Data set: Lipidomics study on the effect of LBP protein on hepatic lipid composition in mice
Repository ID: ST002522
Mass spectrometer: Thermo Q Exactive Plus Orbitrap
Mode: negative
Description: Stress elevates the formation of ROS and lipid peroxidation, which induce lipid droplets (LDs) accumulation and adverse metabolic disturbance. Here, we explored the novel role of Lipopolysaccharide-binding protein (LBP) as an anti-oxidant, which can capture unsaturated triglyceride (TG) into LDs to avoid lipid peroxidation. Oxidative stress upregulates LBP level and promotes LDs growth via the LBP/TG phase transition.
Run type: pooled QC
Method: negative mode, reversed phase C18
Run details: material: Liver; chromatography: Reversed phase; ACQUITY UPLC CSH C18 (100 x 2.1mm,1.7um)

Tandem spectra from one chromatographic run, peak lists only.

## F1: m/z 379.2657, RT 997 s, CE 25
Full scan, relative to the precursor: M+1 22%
174.954 (100); 228.538 (23); 242.942 (15); 98.342 (12); 301.551 (12); 88.784 (11); 98.266 (10)

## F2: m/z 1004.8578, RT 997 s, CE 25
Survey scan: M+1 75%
327.230 (100); 631.449 (37); 210.160 (37); 193.103 (37); 499.202 (37); 329.242 (36); 120.049 (35); 110.926 (34)

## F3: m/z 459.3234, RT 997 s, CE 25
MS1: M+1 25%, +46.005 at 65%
459.324 (100); 228.389 (4); 301.542 (4); 78.666 (4); 244.419 (3); 220.290 (3); 143.198 (3)

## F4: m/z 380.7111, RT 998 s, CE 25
126.903 (100); 380.712 (49); 231.503 (10); 144.648 (8); 151.792 (8); 127.670 (8)

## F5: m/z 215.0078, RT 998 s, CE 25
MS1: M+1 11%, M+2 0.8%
215.008 (100); 214.959 (1); 214.969 (1)

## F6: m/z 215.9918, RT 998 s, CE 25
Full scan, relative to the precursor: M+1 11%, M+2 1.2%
215.992 (100); 144.007 (2); 157.861 (2); 125.871 (2)

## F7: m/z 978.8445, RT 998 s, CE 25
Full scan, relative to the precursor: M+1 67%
303.230 (100); 327.231 (52); 283.240 (18); 340.772 (10); 231.055 (10); 378.005 (10); 246.989 (9); 225.087 (9); 237.302 (9); 192.796 (8); 353.429 (8)

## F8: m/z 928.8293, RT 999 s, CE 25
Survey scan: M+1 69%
255.231 (100); 281.246 (87); 253.216 (38); 228.693 (7); 301.545 (5)

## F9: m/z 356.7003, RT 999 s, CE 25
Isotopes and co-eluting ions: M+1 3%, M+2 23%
356.700 (100); 126.903 (81); 301.557 (4); 87.634 (3); 175.442 (2)

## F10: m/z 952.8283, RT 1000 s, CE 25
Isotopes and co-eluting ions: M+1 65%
303.231 (100); 230.401 (9); 329.135 (7); 84.792 (7); 88.576 (7); 188.341 (7); 185.600 (6); 79.129 (6); 113.311 (6); 135.630 (6)

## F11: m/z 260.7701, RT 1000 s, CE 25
126.903 (100); 260.770 (79); 187.095 (16); 125.095 (7); 144.875 (2); 110.919 (2); 214.811 (2); 100.015 (2); 176.946 (2); 82.899 (2)

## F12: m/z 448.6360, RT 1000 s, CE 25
448.636 (100); 126.903 (44); 301.556 (6); 263.721 (5); 78.662 (5); 133.715 (4); 80.535 (4); 128.490 (4); 311.750 (4); 90.616 (4)

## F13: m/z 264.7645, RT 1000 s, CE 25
126.903 (100); 264.765 (80); 110.926 (3); 81.960 (3)

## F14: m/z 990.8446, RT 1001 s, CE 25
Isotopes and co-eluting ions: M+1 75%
327.231 (100); 283.242 (31); 271.295 (9); 352.341 (9); 110.927 (9); 241.939 (8); 153.911 (7); 314.671 (7)

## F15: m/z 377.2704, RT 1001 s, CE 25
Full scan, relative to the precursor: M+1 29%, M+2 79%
101.656 (100); 98.262 (97); 96.262 (97); 200.605 (92); 77.044 (90); 115.236 (89); 81.142 (88); 118.320 (86); 83.951 (79)

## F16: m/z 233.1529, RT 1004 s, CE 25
233.153 (100); 159.065 (34); 97.064 (17); 188.940 (8); 116.919 (6); 100.924 (5); 176.941 (5); 99.924 (4); 187.934 (3); 126.904 (3); 115.919 (3); 107.916 (3); 106.138 (2)

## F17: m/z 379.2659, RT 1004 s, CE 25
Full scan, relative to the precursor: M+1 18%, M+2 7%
174.954 (100); 144.885 (24); 110.928 (21); 196.101 (19); 85.868 (19)

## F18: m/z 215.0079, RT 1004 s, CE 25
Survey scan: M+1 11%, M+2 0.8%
215.008 (100); 214.959 (1)

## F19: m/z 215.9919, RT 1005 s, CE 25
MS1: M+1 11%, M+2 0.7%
215.992 (100); 144.007 (2); 157.861 (1); 125.872 (1)

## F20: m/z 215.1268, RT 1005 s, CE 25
215.008 (100); 215.057 (1); 215.047 (1); 214.969 (1); 214.959 (1)

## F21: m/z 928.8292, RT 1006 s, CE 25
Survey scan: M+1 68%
279.231 (100); 281.247 (19); 549.228 (7); 204.827 (7); 396.354 (6); 785.296 (6); 264.923 (6); 338.729 (6); 173.785 (5)

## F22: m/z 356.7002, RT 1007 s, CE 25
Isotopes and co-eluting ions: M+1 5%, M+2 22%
356.700 (100); 126.903 (66); 321.689 (4); 171.864 (3)

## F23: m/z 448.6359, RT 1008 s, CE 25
448.637 (100); 126.903 (63); 230.400 (8); 87.646 (7); 273.366 (6); 95.320 (6)

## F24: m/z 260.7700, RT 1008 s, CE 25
126.903 (100); 260.770 (76); 187.096 (36); 125.096 (17); 101.918 (4)

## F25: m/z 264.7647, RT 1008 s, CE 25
126.903 (100); 264.765 (67); 110.921 (8)

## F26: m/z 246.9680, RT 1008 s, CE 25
173.080 (100); 144.973 (60); 116.998 (39); 111.080 (38); 246.967 (32); 89.003 (21)

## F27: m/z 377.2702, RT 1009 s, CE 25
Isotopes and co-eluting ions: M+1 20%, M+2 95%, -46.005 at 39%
158.024 (100); 314.850 (90); 96.099 (83); 207.150 (82)

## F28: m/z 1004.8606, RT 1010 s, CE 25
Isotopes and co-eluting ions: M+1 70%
327.230 (100); 283.240 (28); 847.479 (5); 144.886 (5); 287.106 (4); 327.263 (4); 327.185 (3)

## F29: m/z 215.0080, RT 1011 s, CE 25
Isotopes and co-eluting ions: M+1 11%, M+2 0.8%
215.008 (100); 215.057 (1); 215.047 (1); 214.945 (1)

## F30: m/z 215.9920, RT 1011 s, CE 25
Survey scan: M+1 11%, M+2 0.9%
215.992 (100); 144.007 (2); 157.861 (2); 125.871 (2); 172.002 (1)

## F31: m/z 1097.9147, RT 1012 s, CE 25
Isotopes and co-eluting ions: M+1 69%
1037.897 (100); 753.629 (51); 283.262 (35); 168.041 (27); 781.655 (20); 255.231 (15); 77.064 (7); 78.957 (7); 110.006 (6); 828.222 (6)

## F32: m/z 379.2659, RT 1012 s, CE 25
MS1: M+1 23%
174.954 (100); 242.940 (17); 231.448 (14); 94.163 (14); 82.386 (12); 329.178 (12); 197.635 (11); 75.695 (10); 196.431 (10)

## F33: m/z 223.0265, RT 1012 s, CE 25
223.025 (100); 179.049 (8); 194.915 (6); 179.105 (6); 197.059 (5); 144.875 (5); 124.878 (5); 218.877 (4); 129.134 (4)

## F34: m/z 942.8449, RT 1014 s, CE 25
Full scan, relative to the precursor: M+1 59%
279.232 (100); 281.246 (76); 461.900 (16); 307.170 (16); 458.492 (16); 136.943 (15); 159.881 (14)

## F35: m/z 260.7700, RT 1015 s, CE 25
126.903 (100); 260.770 (83); 187.096 (41); 125.095 (20); 159.064 (4); 114.150 (4)

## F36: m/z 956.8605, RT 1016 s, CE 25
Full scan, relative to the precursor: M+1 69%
281.247 (100); 281.211 (4); 283.263 (3); 441.948 (2); 104.059 (2); 168.011 (2); 427.965 (2)

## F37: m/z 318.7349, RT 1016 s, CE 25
318.735 (100); 126.903 (3); 205.477 (3); 144.885 (3); 126.347 (3); 156.404 (2); 137.254 (2); 166.351 (2)

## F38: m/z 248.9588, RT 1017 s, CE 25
112.984 (100); 180.971 (2)

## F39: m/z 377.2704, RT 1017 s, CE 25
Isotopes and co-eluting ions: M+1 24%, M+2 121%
226.767 (100); 301.554 (42); 98.256 (30); 173.677 (27); 220.475 (23); 180.919 (23); 234.852 (22); 202.550 (21)

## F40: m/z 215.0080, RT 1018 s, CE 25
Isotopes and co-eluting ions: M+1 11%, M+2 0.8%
215.008 (100); 215.056 (1)

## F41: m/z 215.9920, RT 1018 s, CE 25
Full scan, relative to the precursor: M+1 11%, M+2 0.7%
215.992 (100); 144.007 (2); 125.871 (1); 157.862 (1)

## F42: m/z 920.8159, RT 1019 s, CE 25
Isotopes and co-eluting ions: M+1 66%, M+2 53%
742.604 (100); 255.230 (49); 519.056 (36); 874.701 (34); 588.889 (30); 662.239 (27); 76.066 (24)

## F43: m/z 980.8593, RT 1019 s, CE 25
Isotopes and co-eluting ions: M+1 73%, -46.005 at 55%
303.232 (100); 805.134 (21); 132.020 (18); 168.022 (18)

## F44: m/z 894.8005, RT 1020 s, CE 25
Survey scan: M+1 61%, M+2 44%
745.710 (100); 126.220 (91); 78.670 (90); 120.190 (90); 140.627 (88); 94.718 (85); 80.231 (83)

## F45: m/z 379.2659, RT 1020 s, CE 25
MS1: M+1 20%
174.954 (100); 301.525 (32); 301.561 (30); 150.590 (16); 183.509 (15); 87.811 (14); 138.335 (14)

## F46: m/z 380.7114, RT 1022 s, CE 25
126.903 (100); 380.711 (58); 95.038 (3)

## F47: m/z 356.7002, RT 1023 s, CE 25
356.700 (100); 126.903 (72); 228.103 (9); 285.149 (6); 243.086 (5)

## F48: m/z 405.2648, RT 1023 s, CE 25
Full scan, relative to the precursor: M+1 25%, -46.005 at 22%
331.265 (100); 318.789 (18); 289.932 (17); 126.903 (17)

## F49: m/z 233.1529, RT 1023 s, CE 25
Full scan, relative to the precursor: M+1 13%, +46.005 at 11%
233.153 (100); 159.065 (30); 97.064 (15); 188.941 (9); 116.919 (6); 100.924 (5); 168.036 (3); 176.940 (3); 99.924 (3); 126.903 (3); 104.860 (3); 144.884 (2); 91.074 (2)

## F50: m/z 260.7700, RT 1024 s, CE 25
126.903 (100); 260.770 (77); 187.095 (62); 125.095 (30); 186.986 (6)

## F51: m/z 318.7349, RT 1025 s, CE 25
318.735 (100); 126.903 (7); 168.030 (4); 168.014 (3)

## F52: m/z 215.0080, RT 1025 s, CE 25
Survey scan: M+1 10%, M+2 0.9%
215.008 (100); 214.959 (1); 215.057 (1); 215.046 (1)

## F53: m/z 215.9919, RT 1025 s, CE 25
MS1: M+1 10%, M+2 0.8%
215.992 (100); 144.007 (2); 125.872 (1); 157.860 (1)

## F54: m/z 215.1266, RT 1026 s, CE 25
215.008 (100); 214.958 (1); 215.046 (1); 215.056 (1); 215.127 (1)

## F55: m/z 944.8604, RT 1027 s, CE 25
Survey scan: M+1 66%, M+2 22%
281.247 (100); 283.261 (20); 229.292 (12); 269.246 (7); 432.755 (6); 252.091 (6)

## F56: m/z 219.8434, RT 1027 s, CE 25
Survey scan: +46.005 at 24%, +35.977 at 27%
219.843 (100); 160.840 (14); 161.854 (3)

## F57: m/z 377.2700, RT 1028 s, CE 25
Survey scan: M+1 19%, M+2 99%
228.409 (100); 301.539 (75); 127.743 (57); 295.426 (47); 131.052 (44)

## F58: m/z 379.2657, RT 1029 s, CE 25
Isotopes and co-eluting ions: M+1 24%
174.954 (100); 144.877 (8); 315.051 (8); 300.947 (8)

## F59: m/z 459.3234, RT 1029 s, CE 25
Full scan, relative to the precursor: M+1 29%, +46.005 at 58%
459.324 (100); 298.544 (3); 259.112 (2); 116.097 (2)

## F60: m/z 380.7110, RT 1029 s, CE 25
126.903 (100); 380.711 (72); 301.533 (6); 78.664 (3); 98.265 (2); 193.549 (2); 79.183 (2); 118.831 (2)

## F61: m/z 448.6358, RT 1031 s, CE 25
448.636 (100); 126.903 (50); 228.695 (4); 112.156 (2); 218.192 (2); 147.350 (2); 105.678 (2); 126.208 (2); 245.335 (2); 104.657 (2); 147.893 (2)

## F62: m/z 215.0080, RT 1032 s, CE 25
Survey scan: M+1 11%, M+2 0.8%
215.008 (100); 215.056 (1); 214.959 (1)

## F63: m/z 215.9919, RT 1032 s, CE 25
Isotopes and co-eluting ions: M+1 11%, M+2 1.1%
215.991 (100); 144.007 (2); 157.861 (2); 125.871 (2)
